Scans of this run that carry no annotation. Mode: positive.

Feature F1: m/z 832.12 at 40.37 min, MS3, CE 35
Peak: 303.53, Intensity: 19
Peak: 483.53, Intensity: 4
Peak: 503.31, Intensity: 9
Peak: 514.00, Intensity: 4
Peak: 635.24, Intensity: 73
Peak: 666.54, Intensity: 35
Peak: 667.68, Intensity: 7
Peak: 703.01, Intensity: 82
Peak: 705.21, Intensity: 24
Peak: 744.32, Intensity: 67
Peak: 767.43, Intensity: 100
Peak: 773.63, Intensity: 13
Peak: 781.41, Intensity: 35
Peak: 784.03, Intensity: 95
Peak: 785.80, Intensity: 44
Peak: 790.56, Intensity: 54
Peak: 799.98, Intensity: 72
Peak: 801.20, Intensity: 32
Peak: 819.17, Intensity: 71

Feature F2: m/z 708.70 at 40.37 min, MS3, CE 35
Peak: 252.33, Intensity: 3
Peak: 276.55, Intensity: 9
Peak: 399.19, Intensity: 22
Peak: 425.50, Intensity: 18
Peak: 527.31, Intensity: 7
Peak: 538.14, Intensity: 12
Peak: 555.90, Intensity: 18
Peak: 571.60, Intensity: 4
Peak: 575.43, Intensity: 3
Peak: 577.34, Intensity: 28
Peak: 581.32, Intensity: 18
Peak: 591.53, Intensity: 19
Peak: 609.54, Intensity: 26
Peak: 610.76, Intensity: 20
Peak: 612.19, Intensity: 6
Peak: 628.37, Intensity: 23
Peak: 631.65, Intensity: 6
Peak: 644.01, Intensity: 16
Peak: 663.72, Intensity: 7
Peak: 666.13, Intensity: 69
Peak: 670.68, Intensity: 15
Peak: 672.62, Intensity: 31
Peak: 695.14, Intensity: 100
Peak: 696.93, Intensity: 47

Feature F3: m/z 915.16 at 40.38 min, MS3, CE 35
Peak: 370.72, Intensity: 3
Peak: 431.72, Intensity: 3
Peak: 442.37, Intensity: 24
Peak: 536.43, Intensity: 7
Peak: 595.41, Intensity: 5
Peak: 597.69, Intensity: 22
Peak: 601.31, Intensity: 12
Peak: 622.64, Intensity: 21
Peak: 625.91, Intensity: 5
Peak: 674.69, Intensity: 13
Peak: 703.40, Intensity: 17
Peak: 706.50, Intensity: 17
Peak: 708.41, Intensity: 28
Peak: 722.48, Intensity: 28
Peak: 781.34, Intensity: 41
Peak: 831.75, Intensity: 11
Peak: 835.26, Intensity: 47
Peak: 849.06, Intensity: 38
Peak: 860.35, Intensity: 9
Peak: 868.95, Intensity: 100
Peak: 878.08, Intensity: 45
Peak: 878.97, Intensity: 28
Peak: 904.44, Intensity: 44

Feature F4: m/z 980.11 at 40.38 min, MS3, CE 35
Peak: 332.13, Intensity: 3
Peak: 348.41, Intensity: 6
Peak: 399.05, Intensity: 5
Peak: 418.45, Intensity: 11
Peak: 430.91, Intensity: 3
Peak: 475.24, Intensity: 2
Peak: 574.17, Intensity: 12
Peak: 592.22, Intensity: 13
Peak: 648.53, Intensity: 22
Peak: 651.99, Intensity: 16
Peak: 657.36, Intensity: 11
Peak: 662.24, Intensity: 17
Peak: 708.05, Intensity: 18
Peak: 733.63, Intensity: 19
Peak: 734.43, Intensity: 7
Peak: 762.50, Intensity: 4
Peak: 773.13, Intensity: 10
Peak: 779.28, Intensity: 7
Peak: 785.64, Intensity: 16
Peak: 805.43, Intensity: 6
Peak: 823.92, Intensity: 3
Peak: 831.36, Intensity: 5
Peak: 832.24, Intensity: 25
Peak: 861.71, Intensity: 4
Peak: 874.74, Intensity: 49
Peak: 915.00, Intensity: 99
Peak: 916.31, Intensity: 35
Peak: 928.55, Intensity: 14
Peak: 929.80, Intensity: 24
Peak: 933.89, Intensity: 20
Peak: 947.58, Intensity: 18
Peak: 958.87, Intensity: 90
Peak: 959.64, Intensity: 10
Peak: 964.64, Intensity: 100
Peak: 965.53, Intensity: 22
Peak: 966.49, Intensity: 29

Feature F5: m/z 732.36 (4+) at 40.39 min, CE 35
Peak: 589.34, Intensity: 6
Peak: 626.39, Intensity: 5
Peak: 675.43, Intensity: 11
Peak: 695.95, Intensity: 8
Peak: 700.37, Intensity: 88
Peak: 708.71, Intensity: 27
Peak: 713.12, Intensity: 88
Peak: 714.13, Intensity: 5
Peak: 715.05, Intensity: 8
Peak: 719.22, Intensity: 100
Peak: 720.31, Intensity: 8
Peak: 723.50, Intensity: 45
Peak: 774.68, Intensity: 7
Peak: 780.43, Intensity: 45
Peak: 823.44, Intensity: 61
Peak: 824.77, Intensity: 5
Peak: 845.96, Intensity: 4
Peak: 860.26, Intensity: 7
Peak: 866.20, Intensity: 57
Peak: 868.48, Intensity: 4
Peak: 904.45, Intensity: 19
Peak: 933.46, Intensity: 8
Peak: 938.84, Intensity: 7
Peak: 1012.35, Intensity: 9
Peak: 1904.57, Intensity: 7
Peak: 1930.59, Intensity: 8
Peak: 1941.99, Intensity: 10
Peak: 1946.60, Intensity: 13
Peak: 1955.34, Intensity: 13
Peak: 1962.82, Intensity: 4
Peak: 1965.48, Intensity: 16
Peak: 1970.26, Intensity: 13
Peak: 1979.70, Intensity: 5
Peak: 1981.53, Intensity: 13
Peak: 1985.76, Intensity: 9
Peak: 1997.76, Intensity: 21

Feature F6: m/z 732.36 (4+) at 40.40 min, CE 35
Peak: 424.29, Intensity: 5
Peak: 626.39, Intensity: 4
Peak: 649.89, Intensity: 5
Peak: 675.41, Intensity: 8
Peak: 696.00, Intensity: 23
Peak: 700.46, Intensity: 100
Peak: 701.89, Intensity: 4
Peak: 708.85, Intensity: 32
Peak: 711.40, Intensity: 5
Peak: 713.27, Intensity: 95
Peak: 714.71, Intensity: 8
Peak: 719.36, Intensity: 84
Peak: 723.57, Intensity: 59
Peak: 724.45, Intensity: 6
Peak: 774.85, Intensity: 6
Peak: 780.54, Intensity: 48
Peak: 823.11, Intensity: 21
Peak: 823.72, Intensity: 36
Peak: 845.75, Intensity: 5
Peak: 860.49, Intensity: 9
Peak: 866.00, Intensity: 29
Peak: 866.62, Intensity: 30
Peak: 904.17, Intensity: 4
Peak: 904.95, Intensity: 20
Peak: 933.17, Intensity: 7
Peak: 933.81, Intensity: 16
Peak: 938.52, Intensity: 6
Peak: 1012.32, Intensity: 6
Peak: 1925.60, Intensity: 5
Peak: 1927.49, Intensity: 5
Peak: 1966.24, Intensity: 11
Peak: 1969.71, Intensity: 28
Peak: 1971.58, Intensity: 14
Peak: 1986.23, Intensity: 6
Peak: 1990.51, Intensity: 10
Peak: 1997.45, Intensity: 62

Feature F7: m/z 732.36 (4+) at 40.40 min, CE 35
Peak: 424.23, Intensity: 7
Peak: 553.17, Intensity: 6
Peak: 626.22, Intensity: 8
Peak: 675.34, Intensity: 13
Peak: 695.81, Intensity: 15
Peak: 700.24, Intensity: 100
Peak: 708.56, Intensity: 21
Peak: 713.01, Intensity: 84
Peak: 713.84, Intensity: 8
Peak: 719.12, Intensity: 72
Peak: 720.02, Intensity: 5
Peak: 723.49, Intensity: 17
Peak: 774.51, Intensity: 7
Peak: 780.33, Intensity: 39
Peak: 823.36, Intensity: 63
Peak: 845.69, Intensity: 5
Peak: 860.26, Intensity: 7
Peak: 865.96, Intensity: 44
Peak: 904.38, Intensity: 22
Peak: 927.39, Intensity: 6
Peak: 933.37, Intensity: 21
Peak: 938.62, Intensity: 5
Peak: 1012.38, Intensity: 8
Peak: 1893.04, Intensity: 9
Peak: 1926.31, Intensity: 7
Peak: 1929.00, Intensity: 6
Peak: 1947.28, Intensity: 5
Peak: 1958.27, Intensity: 5
Peak: 1964.29, Intensity: 24
Peak: 1965.27, Intensity: 8
Peak: 1967.11, Intensity: 6
Peak: 1967.93, Intensity: 7
Peak: 1971.27, Intensity: 8
Peak: 1978.28, Intensity: 8
Peak: 1986.50, Intensity: 12
Peak: 1998.71, Intensity: 7

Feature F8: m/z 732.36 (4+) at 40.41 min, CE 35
Peak: 675.48, Intensity: 15
Peak: 696.09, Intensity: 16
Peak: 700.56, Intensity: 94
Peak: 701.90, Intensity: 6
Peak: 708.75, Intensity: 18
Peak: 713.29, Intensity: 79
Peak: 714.49, Intensity: 5
Peak: 718.82, Intensity: 7
Peak: 719.50, Intensity: 73
Peak: 723.64, Intensity: 100
Peak: 774.73, Intensity: 5
Peak: 780.46, Intensity: 30
Peak: 781.26, Intensity: 16
Peak: 823.36, Intensity: 39
Peak: 824.02, Intensity: 31
Peak: 865.99, Intensity: 23
Peak: 866.62, Intensity: 23
Peak: 904.46, Intensity: 26
Peak: 933.47, Intensity: 14
Peak: 1012.46, Intensity: 5
Peak: 1908.59, Intensity: 7
Peak: 1923.00, Intensity: 27
Peak: 1928.48, Intensity: 6
Peak: 1930.75, Intensity: 7
Peak: 1944.46, Intensity: 11
Peak: 1950.88, Intensity: 9
Peak: 1972.64, Intensity: 5
Peak: 1974.40, Intensity: 11
Peak: 1977.58, Intensity: 8
Peak: 1988.07, Intensity: 5
Peak: 1990.25, Intensity: 9
Peak: 1991.61, Intensity: 5
Peak: 1993.10, Intensity: 12
Peak: 1995.23, Intensity: 10
Peak: 1998.41, Intensity: 8
Peak: 1999.24, Intensity: 23

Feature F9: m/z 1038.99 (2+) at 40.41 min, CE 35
Peak: 977.63, Intensity: 9
Peak: 1005.77, Intensity: 9
Peak: 1014.05, Intensity: 8
Peak: 1118.48, Intensity: 6
Peak: 1292.00, Intensity: 6
Peak: 1858.19, Intensity: 12
Peak: 1877.41, Intensity: 11
Peak: 1880.53, Intensity: 6
Peak: 1901.95, Intensity: 8
Peak: 1907.96, Intensity: 100
Peak: 1914.62, Intensity: 6
Peak: 1922.58, Intensity: 5
Peak: 1929.89, Intensity: 25
Peak: 1937.08, Intensity: 18
Peak: 1946.69, Intensity: 10
Peak: 1948.44, Intensity: 7
Peak: 1950.54, Intensity: 5
Peak: 1958.26, Intensity: 7
Peak: 1961.73, Intensity: 15
Peak: 1967.63, Intensity: 5
Peak: 1968.46, Intensity: 38
Peak: 1970.17, Intensity: 17
Peak: 1974.74, Intensity: 8
Peak: 1976.35, Intensity: 43
Peak: 1978.62, Intensity: 11
Peak: 1981.54, Intensity: 11
Peak: 1984.48, Intensity: 13
Peak: 1985.44, Intensity: 14
Peak: 1986.13, Intensity: 16
Peak: 1987.33, Intensity: 17
Peak: 1988.78, Intensity: 23
Peak: 1989.51, Intensity: 7
Peak: 1994.57, Intensity: 11
Peak: 1995.59, Intensity: 6
Peak: 1996.46, Intensity: 11
Peak: 1997.64, Intensity: 6

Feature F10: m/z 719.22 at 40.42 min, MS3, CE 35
Peak: 274.35, Intensity: 4
Peak: 443.08, Intensity: 4
Peak: 507.59, Intensity: 5
Peak: 518.26, Intensity: 8
Peak: 535.40, Intensity: 6
Peak: 583.70, Intensity: 4
Peak: 592.37, Intensity: 3
Peak: 598.48, Intensity: 4
Peak: 621.26, Intensity: 3
Peak: 627.59, Intensity: 3
Peak: 644.77, Intensity: 3
Peak: 658.95, Intensity: 6
Peak: 675.52, Intensity: 6
Peak: 698.08, Intensity: 3
Peak: 699.80, Intensity: 8
Peak: 703.48, Intensity: 5
Peak: 704.25, Intensity: 100
Peak: 705.39, Intensity: 12
Peak: 708.47, Intensity: 90
Peak: 709.13, Intensity: 24
Peak: 710.11, Intensity: 7

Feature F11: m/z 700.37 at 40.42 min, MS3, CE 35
Peak: 392.14, Intensity: 7
Peak: 398.33, Intensity: 2
Peak: 402.18, Intensity: 2
Peak: 418.38, Intensity: 5
Peak: 425.31, Intensity: 7
Peak: 443.15, Intensity: 12
Peak: 460.21, Intensity: 10
Peak: 480.50, Intensity: 5
Peak: 516.44, Intensity: 2
Peak: 556.25, Intensity: 5
Peak: 557.38, Intensity: 5
Peak: 573.71, Intensity: 12
Peak: 607.27, Intensity: 25
Peak: 626.32, Intensity: 66
Peak: 633.58, Intensity: 24
Peak: 644.59, Intensity: 2
Peak: 645.46, Intensity: 100
Peak: 649.77, Intensity: 41
Peak: 662.34, Intensity: 7
Peak: 672.37, Intensity: 4
Peak: 674.66, Intensity: 17
Peak: 675.68, Intensity: 53
Peak: 677.24, Intensity: 15
Peak: 678.63, Intensity: 28
Peak: 680.31, Intensity: 7
Peak: 681.19, Intensity: 10
Peak: 684.75, Intensity: 17
Peak: 687.13, Intensity: 11

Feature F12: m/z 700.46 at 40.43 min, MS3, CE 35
Peak: 240.05, Intensity: 4
Peak: 310.24, Intensity: 10
Peak: 415.27, Intensity: 6
Peak: 425.99, Intensity: 6
Peak: 432.45, Intensity: 11
Peak: 441.40, Intensity: 6
Peak: 442.00, Intensity: 6
Peak: 443.16, Intensity: 6
Peak: 444.00, Intensity: 4
Peak: 445.04, Intensity: 4
Peak: 476.26, Intensity: 4
Peak: 514.67, Intensity: 4
Peak: 515.45, Intensity: 11
Peak: 538.07, Intensity: 10
Peak: 540.63, Intensity: 20
Peak: 555.17, Intensity: 6
Peak: 556.05, Intensity: 5
Peak: 564.49, Intensity: 26
Peak: 567.43, Intensity: 12
Peak: 585.76, Intensity: 30
Peak: 587.26, Intensity: 7
Peak: 626.41, Intensity: 52
Peak: 641.09, Intensity: 7
Peak: 644.59, Intensity: 20
Peak: 645.49, Intensity: 100
Peak: 649.94, Intensity: 58
Peak: 656.14, Intensity: 4
Peak: 660.26, Intensity: 5
Peak: 662.36, Intensity: 18
Peak: 675.11, Intensity: 89
Peak: 675.94, Intensity: 15
Peak: 676.67, Intensity: 5
Peak: 678.27, Intensity: 9
Peak: 679.03, Intensity: 14
Peak: 681.03, Intensity: 22
Peak: 689.26, Intensity: 23

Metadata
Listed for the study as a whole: food metagenome, blank sample
MS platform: LTQ-FT (Thermo Fisher Scientific)
Sample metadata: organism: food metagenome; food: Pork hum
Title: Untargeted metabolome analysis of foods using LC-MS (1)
